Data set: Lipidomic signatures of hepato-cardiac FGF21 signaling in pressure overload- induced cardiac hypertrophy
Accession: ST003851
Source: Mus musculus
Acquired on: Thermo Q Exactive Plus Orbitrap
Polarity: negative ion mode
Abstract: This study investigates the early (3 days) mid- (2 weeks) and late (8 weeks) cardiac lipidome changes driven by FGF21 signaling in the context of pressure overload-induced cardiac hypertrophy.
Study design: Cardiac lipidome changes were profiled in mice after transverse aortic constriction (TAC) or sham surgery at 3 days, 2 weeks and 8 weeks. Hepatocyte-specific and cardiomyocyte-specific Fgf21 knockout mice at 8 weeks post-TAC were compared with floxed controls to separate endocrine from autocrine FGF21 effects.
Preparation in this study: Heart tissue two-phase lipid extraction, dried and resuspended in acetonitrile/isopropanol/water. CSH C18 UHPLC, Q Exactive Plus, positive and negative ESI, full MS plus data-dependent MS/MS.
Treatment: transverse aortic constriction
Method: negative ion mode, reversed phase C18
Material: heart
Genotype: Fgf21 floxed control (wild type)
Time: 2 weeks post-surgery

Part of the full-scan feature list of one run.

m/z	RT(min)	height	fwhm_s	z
194.9233	8.98	9.5e4	24	-
245.0040	8.98	8.3e4	4	-
197.0022	8.98	8.0e4	38	-
435.0079	8.98	6.6e4	7	-
239.0142	8.98	6.4e4	20	-
499.0211	8.98	6.4e4	15	-
483.0456	8.99	8.2e4	18	-
413.0059	8.99	8.0e4	23	-
321.0181	8.99	7.3e4	38	-
195.0065	8.99	7.2e4	7	-
645.0373	8.99	7.0e4	18	-
335.0142	8.99	6.4e4	17	-
212.9973	9.00	1.1e5	6	-
415.0216	9.00	1.0e5	49	-
559.0216	9.00	7.5e4	20	-
389.0061	9.00	7.4e4	24	-
421.0124	9.00	7.0e4	33	-
230.9874	9.00	6.6e4	9	-
161.8928	9.01	7.9e4	50	-
423.0083	9.01	7.6e4	40	-
220.9837	9.01	7.5e4	35	-
295.0014	9.01	7.0e4	13	-
697.0499	9.01	6.7e4	29	-
493.0496	9.02	6.6e4	29	-
206.9878	9.03	8.9e4	45	-
511.0401	9.03	8.5e4	42	-
577.0318	9.03	7.5e4	46	-
745.5392	9.04	1.1e5	5	-
369.0362	9.04	9.2e4	30	-
365.0248	9.05	9.3e4	24	-
533.0425	9.05	7.3e4	33	-
445.0319	9.05	6.3e4	8	-
923.4744	9.06	2.1e5	13	1
939.4702	9.06	1.8e5	9	-
353.0246	9.06	9.7e4	29	-
787.5505	9.06	8.1e4	15	-
203.9401	9.06	6.9e4	35	-
315.0279	9.06	6.6e4	15	-
403.0023	9.06	6.6e4	10	-
435.0276	9.06	6.5e4	36	-
190.8873	9.06	6.3e4	31	-
260.9992	9.06	6.3e4	11	-
952.5080	9.07	2.7e5	20	-
246.9998	9.07	1.3e5	36	-
156.8936	9.07	1.2e5	18	-
744.5379	9.08	2.9e5	6	-
601.0308	9.08	7.4e4	42	-
547.0583	9.08	6.6e4	24	-
874.4707	9.10	1.4e5	10	1
198.9409	9.10	1.1e5	12	-
741.5817	9.10	9.2e4	6	-
922.4761	9.10	8.7e4	10	-
230.9878	9.10	8.0e4	12	-
763.5122	9.10	6.9e4	10	-
236.9953	9.10	6.8e4	20	-
803.8314	9.10	6.7e4	14	-
297.1627	9.10	6.3e4	39	-
866.5931	9.11	1.5e5	15	1
333.0185	9.11	8.6e4	17	-
427.0213	9.11	7.1e4	39	-
872.5648	9.12	1.8e5	17	-
162.8922	9.12	1.7e5	50	-
245.0041	9.12	8.6e4	26	-
859.5302	9.12	8.5e4	11	-
336.9934	9.12	7.6e4	12	-
216.9923	9.12	6.4e4	45	-
1458.0908	9.13	2.3e5	9	1
159.9775	9.13	2.0e5	35	-
204.9395	9.13	1.6e5	48	-
799.4423	9.13	1.6e5	7	-
842.5930	9.13	1.5e5	14	1
561.0370	9.13	9.5e4	59	-
934.5359	9.13	7.8e4	20	-
353.0051	9.13	7.2e4	24	-
741.5933	9.13	6.8e4	6	-
847.4423	9.15	3.7e5	10	-
156.9797	9.15	2.3e5	33	-
919.5579	9.15	2.1e5	15	-
233.1543	9.15	1.1e5	39	-
223.0193	9.15	9.0e4	19	-
214.9930	9.15	8.9e4	21	-
571.0411	9.15	7.7e4	34	-
164.9957	9.15	7.1e4	41	-
535.0219	9.15	6.8e4	27	-
297.0169	9.15	6.4e4	14	-
846.4446	9.16	1.7e5	9	-
873.5680	9.16	9.5e4	16	-
311.1691	9.16	8.4e4	40	-
192.9884	9.16	8.3e4	34	-
816.5555	9.16	8.1e4	8	-
461.0436	9.16	7.5e4	35	-
385.0116	9.16	7.5e4	24	-
206.9416	9.16	7.1e4	21	-
158.8918	9.16	6.9e4	19	-
621.0383	9.16	6.5e4	13	-
200.9392	9.16	6.5e4	29	-
798.4403	9.17	2.7e5	10	-
323.0138	9.17	1.5e5	37	-
160.8914	9.17	1.3e5	47	-
195.0065	9.17	8.4e4	16	-
